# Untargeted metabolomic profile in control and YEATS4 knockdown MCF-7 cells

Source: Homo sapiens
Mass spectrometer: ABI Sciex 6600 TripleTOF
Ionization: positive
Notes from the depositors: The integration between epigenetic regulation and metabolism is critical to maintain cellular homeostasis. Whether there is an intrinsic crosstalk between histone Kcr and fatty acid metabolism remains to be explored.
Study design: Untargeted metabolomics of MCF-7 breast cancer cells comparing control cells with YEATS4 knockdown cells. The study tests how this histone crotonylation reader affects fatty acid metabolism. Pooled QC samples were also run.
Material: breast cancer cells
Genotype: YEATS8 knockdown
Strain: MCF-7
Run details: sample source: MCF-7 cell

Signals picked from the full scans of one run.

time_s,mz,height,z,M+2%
319,279.103,3.1e3,1,-
319,740.799,2.7e3,-,-
319,327.018,2.1e3,1,47
319,217.114,2.0e3,-,-
319,400.234,1.9e3,-,-
319,71.070,1.8e3,-,-
319,129.069,1.7e3,-,-
319,169.139,1.6e3,-,-
319,692.352,1.6e3,1,-
319,86.098,1.6e3,-,-
319,721.822,1.5e3,2,-
319,408.214,1.5e3,-,-
319,98.978,1.5e4,-,-
319,250.997,4.9e3,-,-
319,826.836,4.6e3,2,-
319,389.217,3.9e3,-,-
319,353.949,1.8e3,-,-
319,818.849,1.6e3,2,-
319,147.084,1.5e3,-,-
320,741.778,1.0e4,2,-
320,807.856,7.0e3,2,-
320,123.058,5.1e3,-,-
320,733.794,3.6e3,2,-
320,295.139,2.5e3,-,-
320,146.085,1.8e3,-,-
320,684.842,1.8e3,2,-
320,799.870,1.7e3,2,-
320,345.029,1.5e3,-,-
320,378.147,1.5e3,-,-
321,606.195,7.8e3,2,-
321,241.163,7.6e3,-,-
321,259.150,5.4e3,-,-
321,289.059,5.3e3,-,-
321,714.811,3.9e3,2,-
321,160.101,2.9e3,-,-
321,936.494,2.9e3,1,21
321,703.821,2.6e3,2,-
321,1173.430,1.9e3,1,35
322,184.079,1.0e4,-,-
322,1135.474,9.8e3,-,-
322,245.158,7.2e3,1,-
322,502.127,7.2e3,1,10
322,579.231,6.0e3,2,-
322,92.019,5.8e3,-,-
322,1028.416,4.1e3,1,-
322,598.210,3.6e3,2,-
322,438.191,3.3e3,-,-
322,568.236,2.9e3,2,-
322,161.097,2.8e3,-,-
322,386.126,2.7e3,-,-
322,234.142,2.5e3,-,-
322,494.292,2.5e3,-,-
322,1137.476,2.3e3,-,-
322,558.094,2.1e3,-,-
322,446.153,2.0e3,1,-
322,369.226,1.8e3,1,-
322,397.095,1.5e3,-,-
322,1119.500,1.5e3,-,-
322,225.071,1.5e3,-,-
322,222.037,1.5e3,-,-
323,68.051,1.1e4,-,-
323,175.124,8.3e3,-,-
323,156.081,5.9e3,-,-
323,1097.515,3.9e3,1,22
323,375.113,2.9e3,1,-
323,481.188,2.5e3,1,-
323,248.133,2.5e3,-,-
323,213.130,1.9e3,-,-
323,198.095,1.7e3,-,-
323,258.154,1.6e3,-,-
323,443.230,4.5e3,-,-
323,227.122,2.8e3,-,-
323,335.108,2.7e3,-,-
323,155.086,2.6e3,-,-
323,169.034,2.3e3,-,-
323,795.396,1.6e3,-,-
324,217.056,1.3e4,-,-
324,188.029,6.7e3,-,-
324,464.281,5.7e3,-,-
324,128.005,4.3e3,-,-
324,143.122,2.6e3,-,-
325,178.092,3.1e3,-,-
325,402.175,2.3e3,-,-
326,825.411,1.3e4,1,15
326,525.307,1.2e4,1,-
326,301.112,1.1e4,-,-
326,285.139,9.4e3,1,-
326,416.214,6.4e3,-,-
326,215.147,5.1e3,1,-
326,330.153,3.6e3,-,-
326,230.053,3.1e3,-,-
326,259.079,2.7e3,-,-
326,678.360,2.7e3,1,-
326,295.113,2.4e3,-,-
326,303.113,1.7e3,-,-
326,207.996,1.7e3,-,-
326,432.186,1.3e4,-,-
326,563.256,9.3e3,1,14
326,212.040,7.1e3,-,-
326,694.337,5.2e3,1,-
